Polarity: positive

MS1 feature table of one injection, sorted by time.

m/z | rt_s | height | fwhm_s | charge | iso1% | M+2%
713.662 | 1058 | 3.5e1 | 3 | - | - | -
611.516 | 1058 | 3.2e1 | 5 | - | - | -
651.860 | 1058 | 2.2e1 | 3 | - | - | -
818.792 | 1058 | 2.0e1 | 4 | - | - | -
802.782 | 1058 | 6.1e1 | 16 | - | - | -
565.539 | 1058 | 6.0e1 | 5 | - | - | -
741.874 | 1058 | 5.7e1 | 13 | - | - | -
870.773 | 1058 | 5.1e1 | 12 | - | - | -
714.679 | 1058 | 4.6e1 | 5 | - | - | -
421.325 | 1058 | 3.7e1 | 3 | - | - | -
1013.818 | 1058 | 3.5e1 | 7 | - | - | -
1346.676 | 1058 | 3.0e1 | 10 | - | - | -
1210.718 | 1058 | 2.4e1 | 5 | - | - | -
688.670 | 1059 | 7.1e1 | 10 | - | - | -
704.681 | 1059 | 7.0e1 | 3 | - | - | -
1178.770 | 1059 | 6.9e1 | 10 | - | - | -
469.923 | 1059 | 5.6e1 | 14 | - | - | -
539.534 | 1059 | 5.3e1 | 9 | - | - | -
673.883 | 1059 | 4.6e1 | 6 | - | - | -
724.665 | 1059 | 3.7e1 | 4 | - | - | -
542.554 | 1059 | 3.7e1 | 6 | - | - | -
693.711 | 1059 | 3.1e1 | 3 | - | - | -
583.599 | 1059 | 5.0e1 | 11 | - | - | -
1314.747 | 1059 | 4.3e1 | 10 | - | - | -
1278.703 | 1059 | 3.4e1 | 7 | - | - | -
1149.782 | 1059 | 3.0e1 | 6 | - | - | -
787.854 | 1059 | 2.2e1 | 5 | - | - | -
1421.730 | 1059 | 1.7e1 | 3 | - | - | -
1246.762 | 1060 | 7.3e1 | 7 | - | - | -
702.672 | 1060 | 5.8e1 | 4 | - | - | -
870.784 | 1060 | 5.6e1 | 5 | - | - | -
601.540 | 1060 | 5.4e1 | 7 | - | - | -
945.827 | 1060 | 4.3e1 | 5 | - | - | -
544.483 | 1060 | 3.5e1 | 8 | - | - | -
697.646 | 1060 | 3.4e1 | 5 | - | - | -
509.486 | 1060 | 2.7e1 | 5 | - | - | -
1008.791 | 1060 | 2.6e1 | 4 | - | - | -
940.803 | 1060 | 2.6e1 | 4 | - | - | -
1353.774 | 1060 | 2.4e1 | 3 | - | - | -
808.807 | 1060 | 2.3e1 | 4 | - | - | -
